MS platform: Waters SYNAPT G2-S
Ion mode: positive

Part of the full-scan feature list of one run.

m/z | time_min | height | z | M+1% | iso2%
155.974 | 3.01 | 1.6e2 | - | - | -
124.956 | 3.01 | 1.5e2 | - | - | -
229.140 | 3.01 | 1.2e2 | - | - | -
127.956 | 3.02 | 9.4e1 | - | - | -
280.872 | 3.02 | 8.6e1 | - | - | -
145.035 | 3.02 | 7.9e1 | - | - | -
156.042 | 3.03 | 3.5e2 | - | - | -
413.264 | 3.03 | 1.8e2 | - | - | -
186.900 | 3.03 | 1.2e2 | - | - | -
145.953 | 3.03 | 6.6e1 | - | - | -
192.947 | 3.04 | 3.1e2 | - | - | -
201.888 | 3.04 | 2.7e2 | - | - | -
183.113 | 3.04 | 2.5e2 | - | - | -
131.930 | 3.04 | 2.4e2 | - | - | -
101.964 | 3.05 | 2.0e2 | - | - | -
141.000 | 3.05 | 1.8e2 | - | - | -
92.967 | 3.05 | 1.8e2 | - | - | -
179.061 | 3.05 | 1.3e2 | - | - | -
116.028 | 3.05 | 8.4e1 | - | - | -
209.979 | 3.05 | 8.2e1 | - | - | -
230.888 | 3.07 | 4.3e2 | - | - | -
181.932 | 3.07 | 2.8e2 | - | - | -
171.148 | 3.07 | 2.3e2 | - | - | -
195.913 | 3.07 | 1.7e2 | - | - | -
109.969 | 3.07 | 1.2e2 | - | - | -
98.985 | 3.07 | 1.2e2 | - | - | -
89.939 | 3.07 | 9.2e1 | - | - | -
170.977 | 3.08 | 4.0e2 | - | - | -
279.863 | 3.08 | 2.1e2 | - | - | -
241.879 | 3.09 | 1.9e2 | - | - | -
189.935 | 3.09 | 1.5e2 | - | - | -
179.920 | 3.09 | 1.1e2 | - | - | -
110.009 | 3.09 | 1.1e2 | - | - | -
93.975 | 3.09 | 9.9e1 | - | - | -
218.865 | 3.11 | 2.0e2 | - | - | -
250.951 | 3.11 | 1.7e2 | - | - | -
210.932 | 3.11 | 1.3e2 | - | - | -
130.008 | 3.11 | 1.2e2 | - | - | -
156.887 | 3.11 | 7.8e1 | - | - | -
134.942 | 3.12 | 2.4e2 | - | - | -
194.118 | 3.14 | 2.8e2 | - | - | -
219.935 | 3.17 | 2.4e2 | - | - | -
114.963 | 3.17 | 2.2e2 | - | - | -
223.912 | 3.17 | 2.1e2 | - | - | -
301.073 | 3.17 | 1.7e2 | - | - | -
218.927 | 3.17 | 1.4e2 | - | - | -
173.869 | 3.17 | 1.0e2 | - | - | -
413.263 | 3.19 | 1.7e2 | - | - | -
78.985 | 3.19 | 1.2e2 | - | - | -
330.846 | 3.19 | 1.1e2 | - | - | -
309.935 | 3.19 | 7.6e1 | - | - | -
143.959 | 3.20 | 1.6e2 | - | - | -
126.986 | 3.20 | 1.2e2 | - | - | -
132.002 | 3.20 | 1.0e2 | - | - | -
176.983 | 3.22 | 2.6e2 | - | - | -
131.081 | 3.22 | 1.5e2 | - | - | -
97.960 | 3.22 | 1.2e2 | - | - | -
101.939 | 3.22 | 8.5e1 | - | - | -
192.947 | 3.23 | 3.2e2 | - | - | -
138.972 | 3.23 | 2.4e2 | - | - | -
201.884 | 3.23 | 1.5e2 | - | - | -
217.854 | 3.23 | 1.3e2 | - | - | -
113.940 | 3.23 | 9.9e1 | - | - | -
142.963 | 3.24 | 2.2e2 | - | - | -
258.883 | 3.24 | 2.1e2 | - | - | -
173.076 | 3.24 | 1.9e2 | - | - | -
429.237 | 3.24 | 1.5e2 | - | - | -
182.029 | 3.24 | 1.1e2 | - | - | -
185.892 | 3.26 | 2.4e2 | - | - | -
116.029 | 3.26 | 1.2e2 | - | - | -
90.976 | 3.26 | 6.6e1 | - | - | -
114.967 | 3.27 | 1.8e2 | - | - | -
296.906 | 3.27 | 1.5e2 | - | - | -
140.995 | 3.27 | 1.4e2 | - | - | -
178.911 | 3.27 | 1.2e2 | - | - | -
158.961 | 3.27 | 1.1e2 | - | - | -
219.057 | 3.27 | 1.1e2 | - | - | -
197.127 | 3.29 | 1.4e2 | - | - | -
182.029 | 3.29 | 1.1e2 | - | - | -
191.143 | 3.29 | 1.0e2 | - | - | -
428.032 | 3.29 | 7.1e1 | - | - | -
184.885 | 3.30 | 2.6e2 | - | - | -
241.887 | 3.30 | 1.8e2 | - | - | -
307.858 | 3.30 | 1.0e2 | - | - | -
172.976 | 3.31 | 2.4e2 | - | - | -
194.937 | 3.31 | 1.8e2 | - | - | -
134.939 | 3.31 | 1.7e2 | - | - | -
142.958 | 3.31 | 1.5e2 | - | - | -
295.832 | 3.31 | 1.4e2 | - | - | -
154.981 | 3.33 | 2.3e2 | - | - | -
175.918 | 3.33 | 2.0e2 | - | - | -
275.882 | 3.33 | 1.4e2 | - | - | -
136.921 | 3.33 | 1.3e2 | - | - | -
111.091 | 3.33 | 5.6e1 | - | - | -
114.984 | 3.34 | 2.6e2 | - | - | -
136.061 | 3.34 | 1.9e2 | - | - | -
217.859 | 3.34 | 1.4e2 | - | - | -
242.886 | 3.34 | 1.1e2 | - | - | -
260.936 | 3.34 | 1.0e2 | - | - | -
261.906 | 3.34 | 9.3e1 | - | - | -
173.077 | 3.38 | 1.9e2 | - | - | -
268.909 | 3.39 | 3.2e2 | - | - | -
140.966 | 3.39 | 2.2e2 | - | - | -
190.931 | 3.39 | 2.0e2 | - | - | -
96.972 | 3.39 | 1.3e2 | - | - | -
170.097 | 3.39 | 8.3e1 | - | - | -
219.934 | 3.40 | 2.8e2 | - | - | -
218.866 | 3.40 | 1.9e2 | - | - | -
247.893 | 3.40 | 1.7e2 | - | - | -
120.011 | 3.40 | 1.2e2 | - | - | -
280.869 | 3.40 | 1.2e2 | - | - | -
200.145 | 3.40 | 1.2e2 | - | - | -
223.905 | 3.41 | 1.8e2 | - | - | -
138.989 | 3.41 | 1.5e2 | - | - | -
193.921 | 3.41 | 1.0e2 | - | - | -
153.911 | 3.41 | 6.1e1 | - | - | -
318.790 | 3.42 | 9.4e1 | - | - | -
166.959 | 3.43 | 1.6e2 | - | - | -
139.962 | 3.43 | 1.6e2 | - | - | -
168.953 | 3.43 | 1.2e2 | - | - | -
220.937 | 3.43 | 9.3e1 | - | - | -
178.907 | 3.44 | 1.6e2 | - | - | -
114.981 | 3.44 | 9.5e1 | - | - | -
156.890 | 3.44 | 8.3e1 | - | - | -
181.931 | 3.46 | 2.7e2 | - | - | -
301.074 | 3.46 | 2.1e2 | - | - | -
86.953 | 3.46 | 1.4e2 | - | - | -
193.947 | 3.46 | 9.8e1 | - | - | -
250.898 | 3.46 | 7.1e1 | - | - | -
218.925 | 3.46 | 1.7e2 | - | - | -
142.968 | 3.46 | 9.1e1 | - | - | -
248.862 | 3.46 | 6.6e1 | - | - | -
126.970 | 3.48 | 2.7e2 | - | - | -
275.888 | 3.48 | 1.5e2 | - | - | -
192.951 | 3.48 | 1.4e2 | - | - | -
173.930 | 3.48 | 1.1e2 | - | - | -
152.979 | 3.48 | 1.1e2 | - | - | -
250.950 | 3.48 | 1.0e2 | - | - | -
429.245 | 3.48 | 7.6e1 | - | - | -
184.993 | 3.49 | 2.4e2 | - | - | -
193.907 | 3.49 | 2.0e2 | - | - | -
279.861 | 3.49 | 1.6e2 | - | - | -
189.936 | 3.49 | 1.5e2 | - | - | -
179.063 | 3.50 | 1.3e2 | - | - | -
101.940 | 3.50 | 9.2e1 | - | - | -
98.971 | 3.51 | 2.4e2 | - | - | -
92.966 | 3.51 | 2.2e2 | - | - | -
179.917 | 3.51 | 1.6e2 | - | - | -
295.836 | 3.51 | 1.1e2 | - | - | -
131.930 | 3.53 | 2.4e2 | - | - | -
170.979 | 3.53 | 2.0e2 | - | - | -
234.931 | 3.53 | 9.3e1 | - | - | -
172.977 | 3.54 | 1.8e2 | - | - | -
133.927 | 3.54 | 1.2e2 | - | - | -
143.958 | 3.54 | 1.1e2 | - | - | -
137.965 | 3.55 | 3.5e2 | - | - | -
192.947 | 3.55 | 2.7e2 | - | - | -
201.886 | 3.55 | 2.4e2 | - | - | -
126.973 | 3.55 | 1.9e2 | - | - | -
272.877 | 3.55 | 8.9e1 | - | - | -
319.856 | 3.55 | 8.1e1 | - | - | -
408.785 | 3.55 | 7.6e1 | - | - | -
241.882 | 3.58 | 3.1e2 | - | - | -
161.010 | 3.58 | 1.9e2 | - | - | -
96.971 | 3.58 | 1.3e2 | - | - | -
152.057 | 3.58 | 1.2e2 | - | - | -
105.033 | 3.58 | 1.1e2 | - | - | -
214.916 | 3.60 | 3.3e2 | - | - | -
142.964 | 3.60 | 2.3e2 | - | - | -
149.023 | 3.60 | 2.0e2 | - | - | -
134.941 | 3.60 | 3.0e2 | - | - | -
140.962 | 3.60 | 2.3e2 | - | - | -
194.937 | 3.60 | 1.3e2 | - | - | -
258.886 | 3.62 | 2.3e2 | - | - | -
168.953 | 3.62 | 6.5e1 | - | - | -
140.070 | 3.62 | 1.2e2 | - | - | -
268.909 | 3.63 | 3.7e2 | - | - | -
213.887 | 3.63 | 2.8e2 | - | - | -
141.001 | 3.63 | 2.2e2 | - | - | -
262.857 | 3.63 | 1.7e2 | - | - | -
173.868 | 3.63 | 9.5e1 | - | - | -
260.935 | 3.63 | 7.2e1 | - | - | -
181.932 | 3.64 | 2.3e2 | - | - | -
190.932 | 3.64 | 2.2e2 | - | - | -
207.984 | 3.64 | 8.6e1 | - | - | -
78.985 | 3.66 | 1.6e2 | - | - | -
413.260 | 3.66 | 1.2e2 | - | - | -
218.866 | 3.66 | 1.2e2 | - | - | -
250.952 | 3.66 | 1.2e2 | - | - | -
114.971 | 3.66 | 2.0e2 | - | - | -
124.956 | 3.66 | 1.8e2 | - | - | -
136.061 | 3.66 | 1.7e2 | - | - | -
130.008 | 3.66 | 1.3e2 | - | - | -
219.053 | 3.66 | 1.3e2 | - | - | -
179.063 | 3.66 | 1.3e2 | - | - | -
217.857 | 3.68 | 1.6e2 | - | - | -
127.956 | 3.68 | 1.6e2 | - | - | -
156.961 | 3.68 | 1.3e2 | - | - | -
136.922 | 3.68 | 1.2e2 | - | - | -
193.907 | 3.69 | 2.1e2 | - | - | -
